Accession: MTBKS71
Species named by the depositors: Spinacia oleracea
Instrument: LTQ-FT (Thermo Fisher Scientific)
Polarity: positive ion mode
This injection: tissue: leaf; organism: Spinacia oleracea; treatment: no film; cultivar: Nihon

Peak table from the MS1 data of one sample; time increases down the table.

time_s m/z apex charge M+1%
1154 697.710 1.8e4 3 86
1154 783.044 1.7e4 - -
1154 460.704 1.6e4 - -
1154 368.564 1.4e4 - -
1154 539.588 1.2e4 - -
1154 546.799 1.1e4 - -
1154 598.179 1.0e4 - -
1154 345.530 9.2e3 - -
1154 625.046 9.1e3 - -
1154 215.841 8.2e3 - -
1154 269.806 8.0e3 - -
1154 523.782 7.7e3 - -
1155 624.902 2.6e4 - -
1155 789.768 2.5e4 - -
1155 502.573 2.5e4 - -
1155 425.255 2.4e4 - -
1155 460.694 2.3e4 - -
1155 1097.300 2.3e4 - -
1155 1105.636 2.2e4 - -
1155 521.708 1.8e4 - -
1155 522.193 1.8e4 - -
1155 521.875 1.7e4 - -
1155 598.468 1.6e4 - -
1155 598.325 1.5e4 - -
1155 359.737 1.5e4 - -
1155 359.733 1.3e4 - -
1155 269.801 1.3e4 - -
1155 215.843 1.3e4 - -
1155 269.803 1.2e4 - -
1155 813.305 1.2e4 - -
1155 347.804 1.2e4 - -
1155 729.051 9.0e3 - -
1155 1079.184 9.0e3 - -
1155 269.798 8.4e3 - -
1155 1079.145 8.2e3 - -
1155 324.207 8.2e3 - -
1155 154.173 7.3e3 - -
1157 594.697 2.8e4 - -
1157 965.282 2.7e4 - -
1157 394.892 2.1e4 - -
1157 803.227 1.9e4 - -
1157 502.588 1.9e4 - -
1157 425.270 1.9e4 - -
1157 1382.076 1.8e4 - -
1157 1105.674 1.8e4 - -
1157 1048.724 1.6e4 - -
1157 594.497 1.6e4 - -
1157 368.568 1.5e4 - -
1157 539.595 1.4e4 - -
1157 743.119 1.4e4 - -
1157 1105.745 1.3e4 - -
1157 1043.297 1.2e4 3 131
1157 742.867 8.7e3 - -
1159 552.851 2.6e4 - -
1159 594.897 2.4e4 - -
1159 460.710 1.7e4 - -
1159 266.233 8.4e3 - -
1159 431.155 8.1e3 - -
1159 693.970 8.1e3 - -
1159 249.206 7.3e3 - -
1161 614.279 2.4e4 - -
1161 502.595 1.7e4 - -
1161 394.897 1.5e4 - -
1161 425.274 1.3e4 - -
1161 309.998 8.1e3 - -
1163 833.237 2.0e4 - -
1165 1119.730 2.2e4 - -
1165 236.184 1.8e4 - -
1165 988.474 9.0e3 2 63
1165 965.393 9.0e3 - -
1166 460.714 9.1e3 - -
1166 1140.658 8.1e3 - -
1168 612.210 8.0e3 - -
1170 521.203 2.4e4 - -
1170 1123.682 1.6e4 1 81
1170 394.902 1.2e4 - -
1170 460.720 1.1e4 - -
1170 469.354 9.7e3 - -
1172 1024.383 2.6e4 3 95
1172 350.117 2.3e4 - -
1172 1049.056 1.7e4 - -
1172 1048.389 1.0e4 - -
1172 368.580 7.9e3 - -
1174 350.117 2.1e4 - -
1174 1006.376 1.8e4 1 90
1174 789.807 1.7e4 - -
1174 302.124 1.4e4 - -
1174 280.082 1.2e4 - -
1176 614.306 2.0e4 - -
1176 1006.712 1.7e4 3 97
1176 491.177 1.1e4 - -
1176 1120.733 8.9e3 - -
1176 551.854 7.9e3 - -
1177 995.269 2.5e4 1 41
1177 732.472 1.7e4 - -
1177 732.372 1.1e4 - -
1177 609.219 1.0e4 - -
1179 666.067 2.0e4 - -
1179 486.219 1.9e4 - -
1179 789.829 1.4e4 - -
1179 552.883 1.4e4 - -
1179 732.673 1.4e4 - -
1179 732.573 1.3e4 - -
1179 541.282 1.2e4 - -
1179 921.464 1.1e4 - -
1179 864.330 1.1e4 - -
1179 536.199 8.1e3 - -
1179 215.842 8.1e3 - -
1179 813.632 7.4e3 3 106
1179 552.897 7.3e3 - -
1181 789.812 1.6e4 - -
1181 614.314 1.6e4 - -
1181 827.014 1.3e4 - -
1181 813.856 1.1e4 3 83
1181 502.623 1.1e4 - -
1181 814.082 9.7e3 - -
1181 610.561 9.1e3 - -
1181 368.591 8.0e3 - -
1181 610.644 7.1e3 - -
1183 819.221 1.5e4 - -
1183 812.423 1.1e4 - -
1183 266.233 8.6e3 - -
1185 660.170 1.9e4 - -
1185 659.668 1.9e4 3 138
1185 666.157 1.7e4 - -
1185 792.002 1.6e4 - -
1185 665.976 1.6e4 - -
1185 791.601 1.4e4 - -
1185 1026.051 9.5e3 - -
1185 381.036 9.0e3 - -
1187 552.876 1.6e4 - -
1187 1105.724 1.4e4 - -
1187 460.736 1.1e4 - -
1187 732.567 1.1e4 - -
1187 502.617 1.1e4 - -
1189 921.437 1.9e4 - -
1189 1204.523 1.7e4 2 90
1189 425.293 1.3e4 - -
1191 425.278 2.5e4 - -
1191 460.722 2.3e4 - -
1191 395.114 2.1e4 - -
1191 368.579 1.7e4 - -
1191 665.884 1.2e4 - -
1191 345.542 1.1e4 - -
1193 552.850 2.6e4 - -
1193 460.727 2.4e4 - -
1193 502.594 1.9e4 - -
1193 368.582 1.9e4 - -
1193 789.158 1.7e4 - -
1193 983.281 1.4e4 - -
1193 345.545 1.4e4 - -
1193 325.218 9.0e3 - -
1194 789.776 2.5e4 - -
1194 394.894 2.4e4 - -
1194 460.708 2.2e4 - -
1194 425.271 2.2e4 - -
1194 514.746 1.4e4 - -
1194 345.533 1.1e4 - -
1194 325.209 7.7e3 - -
1196 461.166 2.5e4 - -
1196 1263.111 2.4e4 3 222
1196 502.608 2.4e4 - -
1196 179.868 1.5e4 - -
1196 743.379 1.4e4 - -
1196 744.161 1.0e4 - -
1198 502.602 2.7e4 - -
1198 425.284 2.3e4 - -
1198 269.801 2.1e4 - -
1198 359.734 2.0e4 - -
1198 269.804 1.9e4 - -
1198 394.896 1.9e4 - -
1198 368.575 1.9e4 - -
1198 269.799 1.9e4 - -
1198 359.729 1.8e4 - -
1198 539.594 1.8e4 - -
1198 394.905 1.8e4 - -
1198 359.739 1.8e4 - -
1198 1000.624 1.7e4 - -
1198 780.384 1.6e4 - -
1198 765.013 1.5e4 - -
1198 539.585 1.4e4 - -
1198 368.569 1.4e4 - -
1198 215.843 1.4e4 - -
1198 502.588 1.4e4 - -
1198 154.173 1.3e4 - -
1198 345.537 1.2e4 - -
1198 179.869 1.2e4 - -
1198 394.912 1.1e4 - -
1198 327.691 1.0e4 - -
1198 368.586 8.1e3 - -
1200 1127.314 1.9e4 - -
1200 819.222 1.8e4 - -
1200 425.288 1.4e4 - -
1200 1000.425 1.0e4 - -
1204 236.183 1.3e4 - -
1204 535.956 9.2e3 - -
1206 730.257 2.7e4 1 30
1206 357.119 1.8e4 - -
1206 602.449 1.6e4 - -
1206 803.096 1.6e4 3 113
